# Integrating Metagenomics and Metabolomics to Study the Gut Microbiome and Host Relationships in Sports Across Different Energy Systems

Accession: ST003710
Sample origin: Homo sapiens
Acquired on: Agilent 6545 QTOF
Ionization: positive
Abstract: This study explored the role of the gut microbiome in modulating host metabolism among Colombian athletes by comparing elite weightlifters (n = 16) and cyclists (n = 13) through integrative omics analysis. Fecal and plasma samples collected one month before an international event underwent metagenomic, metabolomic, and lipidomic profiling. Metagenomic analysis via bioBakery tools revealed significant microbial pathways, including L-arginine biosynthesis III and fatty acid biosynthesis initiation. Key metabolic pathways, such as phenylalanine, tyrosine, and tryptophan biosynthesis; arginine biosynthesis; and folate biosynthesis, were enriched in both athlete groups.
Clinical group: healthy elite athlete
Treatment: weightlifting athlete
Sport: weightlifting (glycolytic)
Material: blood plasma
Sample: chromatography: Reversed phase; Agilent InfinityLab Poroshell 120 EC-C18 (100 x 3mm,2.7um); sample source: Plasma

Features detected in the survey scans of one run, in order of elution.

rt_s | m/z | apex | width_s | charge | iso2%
455 | 285.124 | 6.4e3 | 5 | - | -
455 | 584.262 | 5.8e3 | 4 | - | -
455 | 637.174 | 4.1e3 | 4 | - | -
455 | 607.253 | 3.9e3 | 5 | 1 | -
455 | 804.936 | 3.3e3 | 12 | - | -
455 | 639.188 | 3.1e3 | 4 | - | -
455 | 920.213 | 2.7e3 | 9 | - | -
455 | 947.652 | 1.6e3 | 6 | - | -
455 | 715.615 | 1.4e3 | 11 | - | -
455 | 716.056 | 1.3e3 | 6 | - | -
456 | 583.255 | 3.2e3 | 4 | - | -
456 | 638.182 | 3.1e3 | 4 | - | -
456 | 830.448 | 2.0e3 | 11 | - | -
456 | 930.274 | 1.2e3 | 4 | - | -
457 | 219.174 | 1.3e3 | 6 | - | -
458 | 664.164 | 2.6e3 | 12 | - | -
459 | 209.118 | 5.9e3 | 4 | - | -
459 | 251.128 | 2.4e3 | 4 | - | -
460 | 165.055 | 1.5e3 | 7 | - | -
462 | 414.301 | 1.8e3 | 7 | - | -
462 | 1080.294 | 1.6e3 | 9 | - | -
462 | 1047.618 | 1.4e3 | 5 | - | -
463 | 626.355 | 3.4e3 | 4 | - | -
463 | 266.249 | 1.9e3 | 4 | - | -
463 | 210.186 | 1.4e3 | 4 | - | -
463 | 432.311 | 1.2e3 | 3 | - | -
464 | 128.951 | 1.3e3 | 11 | - | -
465 | 209.038 | 6.4e3 | 5 | - | -
466 | 279.081 | 7.3e3 | 4 | 1 | -
466 | 484.291 | 2.4e3 | 3 | - | -
466 | 830.207 | 1.5e3 | 15 | - | -
466 | 273.221 | 1.3e3 | 9 | - | -
467 | 177.127 | 3.6e3 | 5 | - | -
468 | 328.249 | 8.8e3 | 6 | 1 | -
468 | 149.023 | 4.4e3 | 5 | - | -
469 | 222.112 | 1.9e3 | 4 | - | -
471 | 340.249 | 2.1e3 | 3 | - | -
471 | 664.068 | 1.2e3 | 9 | - | -
472 | 198.185 | 6.5e3 | 4 | - | -
473 | 257.175 | 6.5e3 | 4 | - | -
473 | 275.200 | 6.2e3 | 5 | 1 | -
473 | 233.190 | 5.8e3 | 4 | 1 | -
473 | 360.274 | 3.1e3 | 5 | 1 | -
474 | 249.221 | 2.2e3 | 9 | 1 | -
477 | 737.961 | 1.3e3 | 8 | - | -
479 | 261.081 | 1.6e3 | 3 | - | -
480 | 107.049 | 5.6e3 | 7 | - | -
480 | 334.123 | 3.8e3 | 5 | - | -
480 | 318.079 | 2.5e3 | 5 | - | -
480 | 89.940 | 2.3e3 | 12 | - | -
480 | 295.063 | 2.1e3 | 4 | - | -
480 | 205.123 | 1.8e3 | 5 | - | -
481 | 102.092 | 8.0e3 | 6 | - | -
481 | 109.101 | 3.5e3 | 14 | - | -
481 | 384.275 | 2.6e3 | 4 | - | -
481 | 147.081 | 1.7e3 | 7 | - | -
482 | 223.133 | 4.9e3 | 4 | - | -
482 | 123.117 | 1.4e3 | 17 | - | -
483 | 95.086 | 2.6e3 | 8 | - | -
483 | 228.197 | 2.2e3 | 11 | - | -
484 | 250.178 | 4.6e3 | 11 | 1 | -
484 | 193.159 | 1.7e3 | 15 | - | -
485 | 211.169 | 2.5e3 | 10 | - | -
485 | 299.237 | 1.9e3 | 4 | - | -
486 | 165.164 | 1.5e3 | 4 | - | -
487 | 340.249 | 5.3e3 | 5 | - | -
487 | 175.148 | 2.0e3 | 10 | 1 | -
487 | 259.171 | 1.5e3 | 4 | - | -
488 | 359.328 | 4.6e3 | 4 | - | -
488 | 583.255 | 1.9e3 | 6 | - | -
488 | 240.232 | 1.4e3 | 6 | - | -
489 | 260.048 | 9.5e3 | 4 | - | -
489 | 344.028 | 3.0e3 | 3 | - | -
489 | 262.044 | 2.9e3 | 5 | - | -
489 | 195.102 | 1.5e3 | 5 | - | -
489 | 414.301 | 1.5e3 | 4 | - | -
489 | 133.101 | 1.4e3 | 6 | - | -
489 | 296.025 | 1.3e3 | 4 | - | -
490 | 119.088 | 1.5e3 | 16 | - | -
490 | 121.072 | 1.3e3 | 97 | - | -
491 | 279.094 | 7.4e3 | 4 | 1 | -
491 | 513.338 | 6.0e3 | 8 | - | -
491 | 223.064 | 3.0e3 | 6 | - | -
491 | 225.043 | 2.5e3 | 5 | - | -
491 | 737.955 | 1.3e3 | 15 | - | -
493 | 77.039 | 4.1e3 | 6 | - | -
493 | 829.952 | 1.9e3 | 7 | - | -
493 | 75.974 | 1.6e3 | 7 | - | -
493 | 262.216 | 1.4e3 | 5 | - | -
494 | 100.957 | 1.7e3 | 7 | - | -
495 | 340.249 | 2.9e3 | 4 | - | -
496 | 330.264 | 5.1e3 | 4 | - | -
496 | 514.339 | 2.4e3 | 5 | 1 | -
497 | 285.258 | 5.6e3 | 4 | - | -
497 | 225.196 | 3.0e3 | 6 | - | -
498 | 299.139 | 2.5e3 | 4 | - | -
499 | 601.265 | 3.2e3 | 5 | 1 | -
499 | 416.317 | 2.6e3 | 6 | - | -
500 | 448.307 | 4.3e3 | 4 | - | -
500 | 251.184 | 1.3e3 | 5 | - | -
501 | 1026.639 | 1.6e3 | 5 | - | -
501 | 718.278 | 1.4e3 | 6 | - | -
502 | 55.935 | 2.8e3 | 12 | - | -
502 | 616.252 | 1.5e3 | 4 | - | -
502 | 599.252 | 1.5e3 | 4 | 1 | -
502 | 260.169 | 1.4e3 | 5 | - | -
502 | 122.054 | 1.4e3 | 9 | - | -
503 | 71.940 | 2.7e3 | 14 | - | -
503 | 1026.395 | 1.9e3 | 5 | - | -
503 | 71.953 | 1.6e3 | 4 | - | -
503 | 67.998 | 1.4e3 | 18 | - | -
504 | 112.100 | 1.7e3 | 6 | - | -
506 | 249.222 | 5.3e3 | 9 | 1 | -
506 | 271.275 | 2.4e3 | 6 | - | -
506 | 387.326 | 1.5e3 | 4 | - | -
507 | 305.047 | 3.4e3 | 4 | 1 | 17
507 | 321.092 | 2.5e3 | 4 | - | -
507 | 233.118 | 2.3e3 | 5 | - | -
507 | 149.059 | 1.8e3 | 6 | - | -
507 | 289.079 | 1.8e3 | 4 | - | -
508 | 116.972 | 1.3e3 | 11 | - | -
508 | 268.154 | 1.2e3 | 7 | - | -
509 | 105.935 | 3.7e3 | 42 | - | -
510 | 285.291 | 4.2e3 | 4 | - | -
511 | 366.264 | 2.5e3 | 4 | - | -
511 | 988.060 | 2.3e3 | 4 | - | -
512 | 981.615 | 7.5e3 | 6 | - | -
512 | 423.290 | 5.6e3 | 5 | - | -
512 | 981.391 | 3.5e3 | 6 | 3 | -
513 | 365.278 | 6.6e3 | 4 | - | -
513 | 981.949 | 5.1e3 | 7 | - | -
513 | 1079.428 | 4.7e3 | 5 | - | -
513 | 981.504 | 4.5e3 | 6 | 3 | -
513 | 1079.302 | 3.3e3 | 6 | - | -
513 | 1079.177 | 2.5e3 | 6 | 2 | -
513 | 883.655 | 2.4e3 | 8 | - | -
513 | 1079.806 | 2.1e3 | 4 | - | -
513 | 959.603 | 2.1e3 | 4 | - | -
513 | 883.755 | 2.0e3 | 8 | - | -
513 | 982.002 | 1.6e3 | 6 | - | -
513 | 959.717 | 1.6e3 | 6 | - | -
513 | 883.450 | 1.4e3 | 4 | 2 | -
513 | 1079.054 | 1.3e3 | 7 | 2 | -
514 | 1079.549 | 2.3e3 | 9 | - | -
514 | 981.278 | 2.1e3 | 12 | - | -
514 | 883.853 | 2.1e3 | 5 | - | -
514 | 959.492 | 1.6e3 | 7 | 3 | -
514 | 981.893 | 1.3e3 | 7 | - | -
515 | 985.833 | 7.6e3 | 9 | 3 | -
515 | 887.753 | 3.2e3 | 9 | - | -
515 | 986.337 | 2.4e3 | 8 | 2 | -
515 | 883.553 | 2.2e3 | 6 | - | -
515 | 887.854 | 2.1e3 | 12 | - | -
515 | 357.279 | 1.9e3 | 10 | - | -
515 | 1063.295 | 1.3e3 | 7 | - | -
516 | 985.946 | 1.0e4 | 8 | 3 | -
516 | 1093.683 | 9.3e3 | 6 | - | -
516 | 1093.808 | 5.2e3 | 7 | - | -
516 | 972.163 | 4.8e3 | 7 | - | -
516 | 887.654 | 2.8e3 | 7 | - | -
516 | 1063.547 | 1.7e3 | 9 | - | -
517 | 971.828 | 7.4e3 | 6 | - | -
517 | 971.942 | 6.3e3 | 8 | - | -
517 | 971.715 | 4.1e3 | 9 | 3 | -
517 | 1092.798 | 3.8e3 | 11 | - | -
517 | 887.553 | 3.2e3 | 11 | 2 | -
517 | 1093.367 | 2.6e3 | 10 | - | -
517 | 980.721 | 2.3e3 | 11 | - | -
517 | 986.558 | 2.0e3 | 9 | - | -
517 | 988.271 | 2.0e3 | 6 | - | -
517 | 874.947 | 1.8e3 | 7 | - | -
517 | 884.151 | 1.8e3 | 6 | - | -
517 | 1096.558 | 1.6e3 | 16 | - | -
517 | 984.279 | 1.3e3 | 8 | - | -
517 | 944.472 | 1.3e3 | 7 | - | -
518 | 1092.928 | 6.9e3 | 9 | 1 | -
518 | 982.275 | 3.8e3 | 8 | - | -
518 | 887.452 | 3.1e3 | 10 | - | -
518 | 972.275 | 3.0e3 | 9 | - | -
518 | 982.500 | 2.8e3 | 9 | - | -
518 | 982.609 | 2.8e3 | 8 | - | -
518 | 1014.520 | 2.7e3 | 9 | - | -
518 | 1021.517 | 2.2e3 | 9 | - | -
518 | 882.108 | 2.2e3 | 6 | 3 | -
518 | 887.351 | 1.8e3 | 9 | - | -
518 | 983.720 | 1.8e3 | 10 | 1 | -
518 | 1095.800 | 1.8e3 | 4 | 2 | -
518 | 977.939 | 1.6e3 | 4 | - | -
518 | 974.602 | 1.6e3 | 9 | - | -
518 | 983.945 | 1.6e3 | 11 | - | -
518 | 982.719 | 1.6e3 | 10 | - | -
518 | 977.828 | 1.6e3 | 12 | - | -
518 | 963.604 | 1.4e3 | 7 | - | -
518 | 977.719 | 1.3e3 | 9 | 3 | -
519 | 980.112 | 8.9e3 | 7 | 2 | -
519 | 881.752 | 8.5e3 | 8 | 2 | -
519 | 985.722 | 5.5e3 | 8 | 1 | -
519 | 416.214 | 4.7e3 | 9 | - | -
519 | 980.449 | 3.9e3 | 7 | - | -
519 | 386.291 | 3.7e3 | 4 | - | -
